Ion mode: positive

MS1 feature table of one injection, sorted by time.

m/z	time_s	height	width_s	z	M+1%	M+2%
508.456	927	4.1e1	11	-	-	-
607.562	927	3.2e1	4	-	-	-
637.612	927	2.4e1	7	-	-	-
569.558	927	2.2e1	7	-	-	-
500.471	927	1.9e1	6	-	-	-
661.581	927	1.4e1	5	-	-	-
100.016	927	5.3e1	22	-	-	-
523.472	927	2.9e1	4	-	-	-
599.375	927	2.8e1	5	-	-	-
518.445	927	2.6e1	3	-	-	-
631.546	927	2.0e1	5	-	-	-
540.510	928	5.4e1	5	-	-	-
590.523	928	5.2e1	6	-	-	-
574.495	928	4.7e1	15	-	-	-
648.591	928	3.8e1	4	-	-	-
546.458	928	3.8e1	7	-	-	-
602.518	928	3.6e1	3	-	-	-
551.490	928	3.2e1	6	-	-	-
536.484	928	6.4e1	14	-	-	-
580.538	928	5.4e1	8	-	-	-
636.590	928	4.1e1	12	-	-	-
582.557	928	4.0e1	9	-	-	-
484.456	928	2.7e1	5	-	-	-
651.602	928	2.5e1	7	-	-	-
782.485	928	1.7e1	4	-	-	-
182.186	928	1.5e1	4	-	-	-
478.409	928	1.4e1	3	-	-	-
256.896	928	1.4e1	4	-	-	-
301.131	928	1.3e1	6	-	-	-
243.876	929	5.0e1	2	-	-	-
163.995	929	1.4e1	4	-	-	-
562.502	930	6.0e1	6	-	-	-
498.478	930	3.5e1	8	-	-	-
506.437	930	3.4e1	10	-	-	-
101.511	930	3.3e1	17	-	-	-
650.600	930	3.1e1	5	-	-	-
567.528	930	2.8e1	6	-	-	-
668.560	930	1.9e1	4	-	-	-
594.548	930	5.3e1	5	-	-	-
606.541	930	5.0e1	5	-	-	-
554.520	930	4.6e1	5	-	-	-
334.296	930	4.2e1	5	-	-	-
574.505	930	3.9e1	5	-	-	-
616.545	930	3.7e1	11	-	-	-
575.493	930	2.1e1	4	-	-	-
156.991	930	1.6e1	4	-	-	-
577.515	931	3.3e1	8	-	-	-
593.546	931	3.1e1	5	-	-	-
670.573	931	2.0e1	4	-	-	-
560.480	931	4.6e1	17	-	-	-
674.613	931	2.5e1	5	-	-	-
541.513	931	2.2e1	7	-	-	-
782.506	931	2.1e1	5	-	-	-
688.622	931	2.0e1	7	-	-	-
538.492	932	5.4e1	4	-	-	-
610.587	932	4.9e1	4	-	-	-
588.501	932	3.9e1	6	-	-	-
494.435	932	2.8e1	7	-	-	-
626.509	932	2.6e1	4	-	-	-
337.270	932	2.1e1	5	-	-	-
100.961	932	1.9e1	7	-	-	-
578.519	932	6.6e1	6	-	-	-
548.487	932	5.0e1	6	-	-	-
568.539	932	4.9e1	12	-	-	-
617.538	932	2.0e1	3	-	-	-
100.965	932	2.0e1	17	-	-	-
521.458	932	1.8e1	3	-	-	-
636.601	933	4.7e1	9	-	-	-
496.450	933	4.0e1	8	1	35	-
621.579	933	3.2e1	4	-	-	-
555.544	933	2.4e1	4	-	-	-
625.584	933	1.8e1	5	-	-	-
564.504	933	6.8e1	4	-	-	-
576.516	933	6.3e1	4	-	-	-
604.550	933	4.9e1	5	-	-	-
142.995	933	3.3e1	3	-	-	-
630.546	933	3.2e1	4	-	-	-
284.897	933	2.7e1	7	-	-	-
542.533	933	2.4e1	8	-	-	-
647.595	933	2.3e1	7	-	-	-
678.632	933	2.3e1	7	-	-	-
413.241	933	2.1e1	4	-	-	-
470.447	933	1.7e1	3	-	-	-
273.163	933	1.6e1	4	-	-	-
634.574	934	4.5e1	4	-	-	-
520.455	934	4.1e1	24	-	-	-
593.534	934	4.1e1	4	-	-	-
546.462	934	3.2e1	4	-	-	-
137.967	934	1.5e1	4	-	-	-
510.470	934	5.5e1	21	-	-	-
622.586	934	5.2e1	4	-	-	-
646.580	934	4.3e1	18	-	-	-
146.982	934	2.9e1	9	-	-	-
671.594	934	1.3e1	6	-	-	-
514.500	935	2.5e1	6	-	-	-
548.478	935	4.9e1	8	-	-	-
243.880	935	4.6e1	16	-	-	-
500.486	935	2.0e1	4	-	-	-
497.261	935	1.9e1	3	-	-	-
182.962	936	7.4e1	5	-	-	-
633.367	936	6.0e1	4	1	64	-
540.507	936	5.2e1	6	-	-	-
163.994	936	1.4e1	7	-	-	-
615.361	936	6.2e1	6	-	-	-
562.495	936	5.8e1	6	-	-	-
649.366	936	5.0e1	3	-	-	-
181.121	936	3.7e1	6	-	-	-
115.968	936	3.1e1	6	-	-	-
316.198	936	1.8e1	4	-	-	-
317.196	937	3.7e1	5	-	-	-
577.516	937	3.5e1	7	-	-	-
609.576	937	3.1e1	13	-	-	-
649.613	937	2.5e1	3	-	-	-
782.517	937	2.4e1	3	-	-	-
663.620	937	2.2e1	5	-	-	-
478.414	937	1.9e1	5	-	-	-
505.431	937	1.5e1	5	-	-	-
624.597	937	4.6e1	3	-	-	-
650.606	937	4.2e1	6	-	-	-
494.442	937	3.8e1	4	-	-	-
435.268	937	3.2e1	5	-	-	-
692.644	937	2.3e1	4	-	-	-
519.447	937	1.9e1	5	-	-	-
229.135	937	1.4e1	3	-	-	-
594.559	938	6.5e1	7	-	-	-
536.491	938	5.8e1	4	-	-	-
486.236	938	3.0e1	7	-	-	-
413.248	938	2.8e1	5	-	-	-
578.529	938	7.2e1	12	-	-	-
144.985	938	6.4e1	47	-	-	-
576.511	938	6.4e1	7	-	-	-
622.578	938	4.9e1	5	-	-	-
563.498	938	4.4e1	6	-	-	-
674.604	938	3.4e1	15	-	-	-
581.540	938	3.2e1	8	-	-	-
101.016	938	2.7e1	5	-	-	-
658.571	938	2.7e1	3	-	-	-
482.430	938	2.7e1	4	-	-	-
598.565	938	2.5e1	5	-	-	-
569.542	938	2.2e1	3	-	-	-
509.454	938	1.7e1	6	-	-	-
433.297	938	1.6e1	4	-	-	-
660.596	939	3.4e1	6	-	-	-
934.547	939	2.3e1	7	-	-	-
680.619	939	2.2e1	6	-	-	-
103.960	939	1.7e1	8	-	-	-
140.994	939	6.5e1	5	-	-	-
632.567	939	4.8e1	9	1	57	-
539.507	939	3.7e1	18	-	-	-
537.489	939	2.9e1	10	-	-	-
911.474	939	2.3e1	5	-	-	-
654.572	939	2.0e1	4	-	-	-
1005.472	939	1.5e1	2	-	-	-
101.076	940	7.3e1	17	-	-	-
620.571	940	5.9e1	20	-	-	-
565.509	940	3.5e1	7	-	-	-
532.453	940	2.8e1	7	-	-	-
612.612	940	1.8e1	4	-	-	-
668.609	940	1.7e1	5	-	-	-
696.603	940	1.6e1	6	-	-	-
716.652	940	1.3e1	6	-	-	-
471.223	940	2.4e1	3	-	-	-
865.436	940	2.4e1	6	-	-	-
515.326	940	2.3e1	4	-	-	-
726.636	940	1.4e1	3	-	-	-
554.530	941	5.7e1	12	-	-	-
571.361	941	5.4e1	2	-	-	-
634.576	941	5.2e1	10	-	-	-
567.531	941	3.6e1	12	-	-	-
158.964	941	3.4e1	16	-	-	-
482.443	941	3.1e1	3	-	-	-
690.620	941	2.2e1	5	-	-	-
497.448	941	2.0e1	3	-	-	-
536.480	941	6.8e1	38	-	-	-
604.535	941	6.8e1	13	-	-	-
338.324	941	5.9e1	7	1	32	-
618.555	941	5.4e1	13	-	-	-
549.478	941	3.5e1	11	-	-	-
146.984	941	2.6e1	13	-	-	-
601.519	941	1.7e1	7	-	-	-
593.532	942	4.7e1	5	-	-	-
617.390	942	4.6e1	5	-	-	-
704.647	942	2.3e1	7	-	-	-
115.971	942	2.2e1	7	-	-	-
521.455	942	2.1e1	12	-	-	-
138.979	942	2.1e1	3	-	-	-
969.447	942	2.0e1	7	-	-	-
538.499	942	7.6e1	23	-	-	-
534.468	942	4.6e1	7	-	-	-
529.338	942	3.9e1	4	-	-	-
649.611	942	2.5e1	4	-	-	-
677.633	942	2.0e1	8	-	-	-
715.636	942	1.5e1	6	-	-	-
871.447	942	1.4e1	5	-	-	-
540.513	943	6.1e1	3	1	51	-
630.556	943	4.7e1	7	1	50	-
628.545	943	3.2e1	3	-	-	-
647.588	943	2.6e1	5	-	-	-
715.144	943	2.4e1	9	-	-	-
583.564	943	1.9e1	6	-	-	-
